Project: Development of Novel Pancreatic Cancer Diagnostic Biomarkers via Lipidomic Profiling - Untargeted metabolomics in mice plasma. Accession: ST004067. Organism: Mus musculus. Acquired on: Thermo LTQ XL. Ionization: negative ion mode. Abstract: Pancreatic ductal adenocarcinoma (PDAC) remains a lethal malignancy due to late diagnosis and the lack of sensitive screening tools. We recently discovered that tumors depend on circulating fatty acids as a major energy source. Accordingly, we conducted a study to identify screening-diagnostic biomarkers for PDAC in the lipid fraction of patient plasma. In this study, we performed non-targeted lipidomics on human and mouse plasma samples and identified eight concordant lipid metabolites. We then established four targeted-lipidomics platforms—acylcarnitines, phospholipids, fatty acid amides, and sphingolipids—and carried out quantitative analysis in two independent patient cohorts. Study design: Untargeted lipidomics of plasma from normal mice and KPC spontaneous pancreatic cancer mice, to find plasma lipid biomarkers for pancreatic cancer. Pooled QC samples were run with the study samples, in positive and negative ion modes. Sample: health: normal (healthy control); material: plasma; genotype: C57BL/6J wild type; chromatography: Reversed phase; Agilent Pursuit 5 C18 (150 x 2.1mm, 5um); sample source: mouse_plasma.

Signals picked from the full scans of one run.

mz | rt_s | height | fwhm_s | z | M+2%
238.9 | 13 | 2.9e4 | 9 | - | -
160.9 | 61 | 7.1e5 | 6 | - | -
162.8 | 61 | 7.0e5 | 4 | - | -
164.8 | 61 | 2.5e5 | 5 | - | -
154.9 | 61 | 1.3e5 | 5 | - | -
268.8 | 65 | 5.1e5 | 5 | - | -
124.0 | 65 | 3.4e5 | 10 | - | -
270.8 | 65 | 3.1e5 | 3 | - | -
266.8 | 65 | 3.1e5 | 3 | - | -
150.9 | 65 | 2.9e5 | 4 | - | -
152.9 | 65 | 2.8e5 | 4 | - | -
215.0 | 65 | 2.2e6 | 8 | - | -
217.0 | 65 | 7.0e5 | 9 | - | -
92.9 | 65 | 2.7e5 | 7 | - | -
269.1 | 66 | 4.3e5 | 12 | - | -
278.8 | 66 | 2.5e5 | 4 | - | -
276.8 | 66 | 1.9e5 | 4 | - | -
249.0 | 68 | 3.8e5 | 13 | - | -
288.9 | 68 | 2.2e5 | 4 | - | -
218.9 | 68 | 1.8e5 | 3 | - | -
286.9 | 69 | 2.3e5 | 4 | - | -
228.9 | 70 | 2.9e5 | 14 | - | -
103.0 | 70 | 8.2e5 | 15 | - | -
296.9 | 70 | 2.8e5 | 11 | - | -
105.0 | 71 | 3.0e5 | 14 | - | -
119.0 | 71 | 2.3e5 | 10 | - | -
170.9 | 71 | 2.0e5 | 10 | - | -
179.1 | 71 | 8.3e5 | 11 | - | -
225.1 | 71 | 2.5e5 | 9 | - | -
89.0 | 72 | 3.3e5 | 13 | - | -
113.0 | 72 | 3.3e5 | 10 | - | -
101.0 | 72 | 2.9e5 | 11 | - | -
113.0 | 73 | 1.4e6 | 10 | - | -
238.9 | 73 | 4.6e5 | 11 | - | -
306.9 | 73 | 3.0e5 | 9 | - | -
181.0 | 74 | 2.6e5 | 8 | - | -
157.0 | 76 | 1.4e6 | 10 | - | -
201.0 | 77 | 5.7e5 | 8 | - | -
283.0 | 77 | 1.8e5 | 3 | - | -
149.0 | 77 | 2.8e5 | 5 | - | -
147.0 | 78 | 7.6e5 | 13 | - | -
288.9 | 78 | 1.8e5 | 2 | - | -
286.9 | 79 | 2.1e5 | 3 | - | -
220.9 | 79 | 1.5e5 | 2 | - | -
420.2 | 79 | 2.4e5 | 3 | - | -
278.8 | 79 | 2.2e5 | 4 | - | -
218.9 | 79 | 1.7e5 | 3 | - | -
92.9 | 80 | 2.4e5 | 14 | - | -
276.9 | 80 | 1.8e5 | 4 | - | -
187.0 | 80 | 1.2e6 | 2 | - | -
249.1 | 81 | 1.8e6 | 3 | - | -
114.1 | 81 | 1.6e6 | 3 | - | -
268.8 | 82 | 5.4e5 | 7 | - | -
270.8 | 82 | 3.3e5 | 7 | - | -
210.8 | 82 | 2.1e5 | 8 | - | -
208.8 | 82 | 1.7e5 | 4 | - | -
94.9 | 82 | 4.8e5 | 14 | - | -
266.8 | 82 | 3.2e5 | 7 | - | -
150.9 | 82 | 2.9e5 | 12 | - | -
189.1 | 82 | 2.7e5 | 3 | - | -
152.9 | 83 | 2.9e5 | 13 | - | -
160.8 | 84 | 1.3e6 | 50 | - | -
162.8 | 84 | 1.3e6 | 50 | - | -
164.8 | 84 | 4.3e5 | 50 | - | -
283.1 | 87 | 2.3e5 | 5 | - | -
173.1 | 89 | 5.1e5 | 7 | - | -
116.1 | 89 | 4.3e5 | 7 | - | -
338.1 | 89 | 2.1e5 | 4 | - | -
251.1 | 89 | 1.1e6 | 6 | - | -
217.1 | 89 | 8.0e5 | 7 | - | -
174.0 | 89 | 1.7e5 | 4 | - | -
309.0 | 89 | 1.4e5 | 2 | - | -
265.1 | 95 | 2.7e6 | 8 | 1 | -
231.1 | 95 | 1.6e6 | 8 | 1 | -
299.1 | 95 | 8.7e5 | 8 | - | -
323.1 | 95 | 2.9e5 | 8 | - | -
130.1 | 96 | 1.3e6 | 7 | - | -
187.1 | 96 | 1.1e6 | 7 | - | -
164.1 | 96 | 7.4e5 | 8 | - | -
188.0 | 96 | 4.1e5 | 7 | - | -
221.1 | 96 | 3.6e5 | 7 | - | -
117.0 | 96 | 2.4e5 | 17 | - | -
222.0 | 96 | 1.7e5 | 3 | - | -
154.9 | 103 | 1.7e5 | 38 | - | -
150.9 | 103 | 1.5e5 | 24 | - | -
268.8 | 103 | 1.1e5 | 26 | - | -
410.2 | 103 | 1.7e6 | 10 | 1 | -
412.2 | 103 | 5.5e5 | 9 | - | -
152.9 | 104 | 1.6e5 | 22 | - | -
92.9 | 104 | 1.1e5 | 36 | - | -
420.2 | 104 | 8.3e5 | 9 | 1 | -
156.9 | 104 | 1.1e5 | 24 | - | -
374.2 | 105 | 5.1e5 | 9 | 1 | -
297.2 | 109 | 9.9e4 | 13 | - | -
266.8 | 111 | 5.4e4 | 9 | - | -
124.0 | 113 | 4.9e4 | 11 | - | -
197.8 | 119 | 7.9e4 | 28 | - | -
195.8 | 119 | 6.0e4 | 16 | - | -
215.0 | 120 | 4.7e4 | 7 | - | -
293.2 | 122 | 7.1e5 | 9 | 1 | -
191.1 | 122 | 1.3e5 | 8 | - | -
221.2 | 122 | 8.9e4 | 7 | - | -
236.1 | 123 | 1.1e5 | 5 | - | -
233.9 | 127 | 1.8e5 | 35 | - | -
235.9 | 127 | 1.3e5 | 33 | - | -
158.9 | 130 | 6.4e4 | 64 | - | -
390.2 | 131 | 4.3e5 | 9 | 1 | -
426.2 | 131 | 1.0e5 | 7 | - | -
235.2 | 134 | 1.1e5 | 9 | - | -
173.0 | 138 | 3.6e4 | 7 | - | -
213.1 | 146 | 5.9e4 | 8 | - | -
371.2 | 150 | 6.4e4 | 5 | - | -
219.8 | 153 | 2.5e5 | 32 | - | -
221.8 | 153 | 1.7e5 | 32 | - | -
164.9 | 153 | 1.2e5 | 77 | - | -
265.1 | 153 | 1.1e5 | 23 | - | -
360.0 | 154 | 4.8e4 | 3 | - | -
166.9 | 154 | 4.2e4 | 31 | - | -
297.2 | 155 | 3.6e5 | 24 | 1 | -
313.2 | 156 | 8.7e4 | 9 | - | -
103.0 | 161 | 1.2e5 | 58 | - | -
173.0 | 161 | 3.5e4 | 8 | - | -
233.2 | 162 | 1.8e5 | 8 | - | -
105.0 | 162 | 4.2e4 | 15 | - | -
239.0 | 162 | 3.1e4 | 3 | - | -
309.2 | 167 | 4.2e4 | 6 | - | -
215.1 | 168 | 6.8e4 | 7 | - | -
406.2 | 169 | 9.7e4 | 7 | - | -
239.2 | 170 | 3.3e5 | 7 | 1 | -
307.2 | 170 | 4.9e4 | 3 | - | -
311.2 | 173 | 1.8e6 | 16 | - | -
369.1 | 173 | 8.4e4 | 14 | - | -
312.2 | 175 | 2.8e5 | 16 | - | -
169.0 | 175 | 1.4e5 | 102 | - | -
379.2 | 175 | 1.0e5 | 15 | - | -
105.0 | 175 | 4.8e4 | 7 | - | -
385.2 | 175 | 2.1e5 | 5 | - | -
175.0 | 175 | 1.6e5 | 49 | - | -
215.0 | 175 | 7.0e4 | 52 | - | -
377.2 | 183 | 3.1e5 | 6 | - | -
242.2 | 183 | 2.5e5 | 6 | - | -
198.1 | 183 | 2.0e5 | 5 | - | -
293.2 | 185 | 2.7e5 | 8 | - | -
214.2 | 186 | 3.7e5 | 6 | - | -
391.3 | 188 | 1.0e7 | 6 | 1 | 3
325.2 | 188 | 2.4e6 | 11 | 1 | -
427.3 | 188 | 1.1e6 | 6 | 1 | -
449.3 | 188 | 4.3e5 | 6 | - | -
459.3 | 188 | 3.9e5 | 6 | - | -
429.3 | 188 | 3.6e5 | 6 | - | -
240.2 | 188 | 3.6e5 | 6 | - | -
451.2 | 188 | 1.3e5 | 4 | - | -
253.2 | 189 | 2.8e5 | 6 | - | -
241.2 | 192 | 3.6e5 | 6 | 1 | -
295.2 | 192 | 1.1e5 | 4 | - | -
309.2 | 192 | 6.8e4 | 3 | - | -
250.1 | 194 | 5.0e5 | 7 | 1 | -
181.0 | 196 | 4.2e4 | 3 | - | -
103.0 | 196 | 9.2e4 | 11 | - | -
337.2 | 196 | 5.7e4 | 4 | - | -
407.2 | 197 | 1.7e5 | 9 | - | -
175.0 | 197 | 1.4e5 | 30 | - | -
397.2 | 197 | 7.8e4 | 4 | - | -
362.2 | 197 | 5.8e4 | 3 | - | -
340.2 | 198 | 5.7e5 | 10 | - | -
339.2 | 200 | 2.8e6 | 10 | - | -
341.2 | 200 | 1.2e5 | 9 | - | -
277.2 | 201 | 1.5e5 | 4 | - | -
391.2 | 201 | 2.1e5 | 5 | - | -
256.2 | 201 | 2.0e5 | 5 | - | -
212.2 | 201 | 1.2e5 | 5 | - | -
267.2 | 202 | 3.3e5 | 5 | - | -
297.2 | 202 | 1.9e5 | 8 | - | -
388.2 | 202 | 9.2e4 | 3 | - | -
319.2 | 203 | 1.2e5 | 3 | - | -
659.3 | 204 | 2.2e5 | 9 | 1 | -
417.2 | 204 | 1.8e5 | 10 | - | -
433.2 | 204 | 9.8e4 | 2 | - | -
635.3 | 205 | 2.5e5 | 9 | 1 | -
321.2 | 206 | 1.2e6 | 8 | 1 | -
611.3 | 206 | 2.4e5 | 9 | 1 | -
489.3 | 207 | 8.4e4 | 3 | - | -
113.0 | 209 | 2.5e5 | 63 | - | -
485.3 | 209 | 1.9e5 | 6 | - | -
103.0 | 209 | 7.4e4 | 12 | - | -
243.2 | 209 | 2.1e5 | 6 | - | -
512.3 | 212 | 1.7e5 | 5 | - | -
473.3 | 214 | 4.2e5 | 5 | 1 | -
586.3 | 214 | 7.8e4 | 3 | - | -
489.3 | 214 | 7.0e4 | 3 | - | -
589.5 | 215 | 1.1e5 | 4 | - | -
587.3 | 216 | 2.7e5 | 5 | - | -
562.3 | 216 | 2.4e5 | 5 | 1 | -
452.3 | 216 | 8.7e4 | 4 | - | -
405.2 | 217 | 1.0e5 | 3 | - | -
271.2 | 217 | 9.4e4 | 17 | - | -
270.2 | 217 | 8.6e4 | 3 | - | -
257.2 | 218 | 6.8e4 | 16 | - | -
349.2 | 218 | 6.4e4 | 2 | - | -
293.2 | 219 | 7.2e4 | 2 | - | -
613.3 | 220 | 1.6e5 | 5 | - | -
538.3 | 220 | 5.5e5 | 5 | 1 | -
478.3 | 220 | 1.0e5 | 3 | - | -
215.0 | 221 | 9.0e4 | 33 | - | -
269.2 | 222 | 2.5e5 | 6 | - | -
613.3 | 222 | 1.3e5 | 3 | - | -
524.3 | 224 | 7.3e5 | 5 | 1 | -
327.2 | 224 | 3.1e5 | 4 | - | -
500.3 | 224 | 9.1e5 | 4 | 1 | -
303.2 | 224 | 4.0e5 | 5 | - | -
554.3 | 225 | 1.3e5 | 4 | - | -
566.3 | 225 | 1.2e5 | 3 | - | -
476.3 | 225 | 8.1e5 | 5 | 1 | -
279.2 | 225 | 3.6e5 | 5 | - | -
249.1 | 226 | 1.7e5 | 4 | - | -
271.2 | 227 | 8.4e4 | 4 | - | -
612.3 | 228 | 6.3e5 | 4 | 1 | -
285.2 | 228 | 1.2e5 | 23 | - | -
588.3 | 229 | 1.0e6 | 5 | 1 | -
295.2 | 231 | 3.5e5 | 4 | - | -
419.2 | 232 | 4.5e5 | 4 | 1 | -
240.2 | 232 | 2.4e5 | 5 | - | -
785.6 | 232 | 1.1e5 | 2 | - | -
564.3 | 232 | 3.2e6 | 6 | 1 | 5
476.3 | 232 | 8.5e5 | 4 | 1 | -
284.2 | 232 | 4.2e5 | 5 | - | -
504.3 | 232 | 2.5e5 | 5 | - | -
554.3 | 232 | 1.4e5 | 5 | - | -
115.3 | 232 | 8.8e4 | 5 | - | -
415.2 | 233 | 1.8e5 | 8 | - | -
615.3 | 233 | 3.0e5 | 4 | 1 | -
250.1 | 233 | 7.5e4 | 4 | - | -
590.3 | 235 | 3.2e5 | 4 | 1 | -
542.3 | 236 | 8.0e4 | 3 | - | -
333.2 | 237 | 1.3e5 | 3 | - | -
285.2 | 238 | 1.4e5 | 16 | - | -
169.0 | 238 | 1.0e5 | 7 | - | -
614.3 | 238 | 9.2e4 | 2 | - | -
257.2 | 238 | 6.7e4 | 3 | - | -
113.0 | 238 | 1.3e5 | 6 | - | -
363.2 | 240 | 1.1e5 | 3 | - | -
295.2 | 240 | 8.0e4 | 3 | - | -
566.3 | 241 | 8.5e5 | 4 | 1 | -
591.3 | 241 | 9.9e4 | 2 | - | -
319.2 | 241 | 8.5e4 | 2 | - | -
271.2 | 242 | 2.3e5 | 5 | - | -
248.2 | 242 | 1.1e5 | 2 | - | -
250.1 | 242 | 9.8e4 | 4 | - | -
478.3 | 243 | 2.0e5 | 4 | - | -
540.3 | 244 | 5.0e6 | 6 | 1 | 5
335.2 | 244 | 5.3e5 | 4 | - | -
530.3 | 244 | 1.5e5 | 7 | - | -
480.3 | 244 | 4.9e5 | 5 | 1 | -
452.3 | 245 | 2.1e6 | 4 | 1 | -
377.3 | 245 | 6.2e5 | 4 | 1 | -
255.2 | 245 | 4.0e5 | 5 | - | -
376.3 | 245 | 1.8e5 | 5 | - | -
511.3 | 245 | 1.4e5 | 4 | - | -
254.2 | 245 | 1.1e5 | 3 | - | -
298.2 | 246 | 1.7e5 | 4 | - | -
433.2 | 246 | 1.6e5 | 4 | - | -
391.2 | 247 | 1.1e5 | 7 | - | -
297.2 | 248 | 2.9e5 | 5 | - | -
173.0 | 248 | 1.7e5 | 14 | - | -
566.3 | 249 | 2.6e6 | 6 | 1 | 5
506.3 | 249 | 1.9e5 | 4 | - | -
215.0 | 249 | 8.1e4 | 3 | - | -
478.3 | 250 | 7.0e5 | 4 | 1 | -
281.2 | 250 | 1.4e5 | 4 | - | -
556.3 | 250 | 1.1e5 | 4 | - | -
465.3 | 252 | 2.5e6 | 7 | 1 | -
299.3 | 252 | 2.1e5 | 4 | - | -
271.2 | 253 | 1.1e6 | 3 | 1 | -
339.2 | 253 | 1.4e5 | 2 | - | -
377.3 | 253 | 3.4e5 | 4 | - | -
298.2 | 254 | 5.5e5 | 3 | - | -
433.3 | 254 | 5.3e5 | 4 | 1 | -
479.3 | 254 | 1.1e5 | 3 | - | -
277.2 | 255 | 1.3e5 | 3 | - | -
493.4 | 256 | 1.5e5 | 5 | - | -
479.3 | 257 | 1.7e5 | 6 | - | -
349.2 | 257 | 1.4e5 | 2 | - | -
173.0 | 258 | 9.4e4 | 3 | - | -
312.3 | 260 | 2.2e6 | 4 | 1 | -
447.3 | 260 | 2.1e6 | 4 | 1 | 4
268.2 | 260 | 1.1e6 | 4 | 1 | -
297.2 | 260 | 2.8e5 | 5 | - | -
554.3 | 260 | 2.0e5 | 5 | - | -
113.0 | 261 | 3.9e5 | 7 | - | -
249.0 | 261 | 1.1e5 | 3 | - | -
253.2 | 261 | 1.8e5 | 3 | - | -
526.3 | 262 | 1.0e5 | 3 | - | -
395.2 | 264 | 1.1e5 | 2 | - | -
327.2 | 264 | 1.1e6 | 3 | 1 | -
735.6 | 264 | 9.7e4 | 4 | - | -
745.6 | 265 | 2.0e5 | 6 | 1 | -
569.4 | 265 | 1.8e5 | 4 | - | -
191.0 | 265 | 2.9e5 | 4 | - | -
303.2 | 266 | 5.2e5 | 4 | - | -
669.6 | 266 | 2.5e5 | 8 | 1 | -
659.5 | 266 | 1.9e5 | 6 | - | -
282.2 | 268 | 1.2e5 | 2 | - | -
363.2 | 268 | 9.7e5 | 2 | - | -
349.3 | 269 | 1.1e6 | 4 | 1 | -
351.3 | 269 | 3.3e5 | 3 | - | -
359.3 | 270 | 2.0e5 | 2 | - | -
347.3 | 270 | 1.2e6 | 3 | 1 | -
363.2 | 271 | 5.0e6 | 4 | 1 | 4
299.3 | 271 | 9.9e5 | 3 | - | -
279.2 | 271 | 8.0e5 | 4 | - | -
313.3 | 271 | 3.4e5 | 14 | - | -
327.3 | 271 | 3.3e5 | 12 | - | -
389.2 | 271 | 2.7e5 | 4 | - | -
311.3 | 272 | 2.1e5 | 3 | - | -
568.4 | 272 | 1.3e6 | 8 | 1 | -
461.3 | 272 | 5.5e5 | 4 | - | -
326.3 | 272 | 4.3e5 | 4 | - | -
405.3 | 272 | 2.9e5 | 3 | - | -
282.2 | 272 | 2.1e5 | 4 | - | -
480.3 | 273 | 1.5e6 | 4 | 1 | -
374.2 | 273 | 4.0e5 | 7 | - | -
283.3 | 273 | 1.8e5 | 3 | - | -
389.3 | 274 | 1.9e5 | 3 | - | -
508.3 | 274 | 8.4e4 | 2 | - | -
205.0 | 275 | 1.9e5 | 4 | - | -
558.3 | 275 | 9.3e4 | 3 | - | -
173.0 | 275 | 1.9e5 | 6 | - | -
594.4 | 277 | 8.0e4 | 2 | - | -
215.0 | 277 | 7.2e4 | 4 | - | -
375.3 | 278 | 8.6e4 | 6 | - | -
330.2 | 278 | 3.4e5 | 3 | - | -
465.3 | 279 | 7.2e4 | 3 | - | -
329.2 | 280 | 9.8e4 | 2 | - | -
461.3 | 281 | 2.0e6 | 4 | 1 | -
326.3 | 281 | 1.6e6 | 4 | 1 | -
299.3 | 282 | 3.8e5 | 5 | - | -
113.0 | 284 | 3.1e5 | 6 | - | -
459.3 | 284 | 2.8e5 | 4 | - | -
377.3 | 285 | 6.7e5 | 4 | - | -
327.3 | 285 | 3.1e5 | 14 | - | -
355.3 | 285 | 3.0e5 | 10 | - | -
365.2 | 285 | 2.9e5 | 3 | - | -
339.2 | 285 | 2.9e5 | 3 | - | -
475.3 | 286 | 1.4e7 | 5 | 1 | -
340.3 | 286 | 1.2e7 | 4 | 1 | -
296.3 | 286 | 5.7e6 | 4 | 1 | -
341.3 | 286 | 2.6e6 | 4 | - | -
255.2 | 286 | 4.0e5 | 4 | - | -
431.3 | 286 | 2.7e5 | 3 | - | -
369.3 | 286 | 2.1e5 | 5 | - | -
477.3 | 287 | 6.0e5 | 4 | - | -
146.0 | 288 | 3.2e5 | 6 | - | -
115.4 | 288 | 2.5e5 | 4 | - | -
342.2 | 289 | 5.1e5 | 4 | - | -
857.5 | 289 | 1.5e6 | 6 | 1 | -
477.3 | 289 | 8.2e5 | 3 | - | -
115.3 | 289 | 2.8e5 | 9 | - | -
77.2 | 289 | 2.5e5 | 5 | - | -
465.3 | 290 | 6.7e5 | 6 | - | -
833.5 | 291 | 7.1e5 | 4 | 1 | -
883.5 | 291 | 5.0e5 | 5 | 1 | -
404.3 | 291 | 1.8e5 | 3 | - | -
311.2 | 292 | 2.4e5 | 5 | - | -
355.3 | 295 | 2.5e5 | 8 | - | -
369.3 | 295 | 2.2e5 | 8 | - | -
395.3 | 296 | 3.4e5 | 2 | - | -
383.4 | 296 | 1.9e5 | 4 | - | -
173.0 | 296 | 1.4e5 | 2 | - | -
411.3 | 299 | 1.1e6 | 5 | 1 | -
375.3 | 299 | 9.8e5 | 5 | 1 | -
427.3 | 299 | 7.1e5 | 5 | - | -
413.3 | 299 | 3.7e5 | 4 | - | -
429.2 | 299 | 2.6e5 | 4 | - | -
309.2 | 299 | 2.2e5 | 2 | - | -
391.3 | 299 | 9.8e6 | 4 | 1 | 4
379.3 | 299 | 6.7e5 | 6 | - | -
377.3 | 300 | 2.0e6 | 6 | 1 | -
897.5 | 300 | 3.7e5 | 4 | - | -
146.0 | 300 | 2.1e5 | 6 | - | -
489.3 | 300 | 1.4e6 | 4 | 1 | -
310.3 | 300 | 4.6e5 | 4 | - | -
354.3 | 301 | 9.8e5 | 4 | 1 | -
873.5 | 301 | 2.2e5 | 5 | - | -
402.3 | 303 | 1.9e5 | 3 | - | -
421.3 | 303 | 2.0e5 | 2 | - | -
417.3 | 304 | 2.9e5 | 3 | - | -
849.5 | 306 | 1.9e5 | 5 | - | -
899.5 | 306 | 1.5e5 | 5 | - | -
115.3 | 307 | 3.2e5 | 13 | - | -
93.4 | 307 | 2.0e5 | 12 | - | -
77.2 | 307 | 1.7e5 | 8 | - | -
101.0 | 307 | 1.3e5 | 3 | - | -
190.7 | 307 | 1.1e5 | 5 | - | -
885.5 | 309 | 1.4e6 | 10 | 1 | 15
373.7 | 310 | 1.3e5 | 8 | - | -
354.3 | 310 | 4.9e5 | 6 | - | -
489.3 | 311 | 6.7e5 | 6 | 1 | -
861.5 | 311 | 2.0e5 | 5 | - | -
115.4 | 312 | 2.2e5 | 4 | - | -
881.5 | 312 | 2.1e5 | 2 | - | -
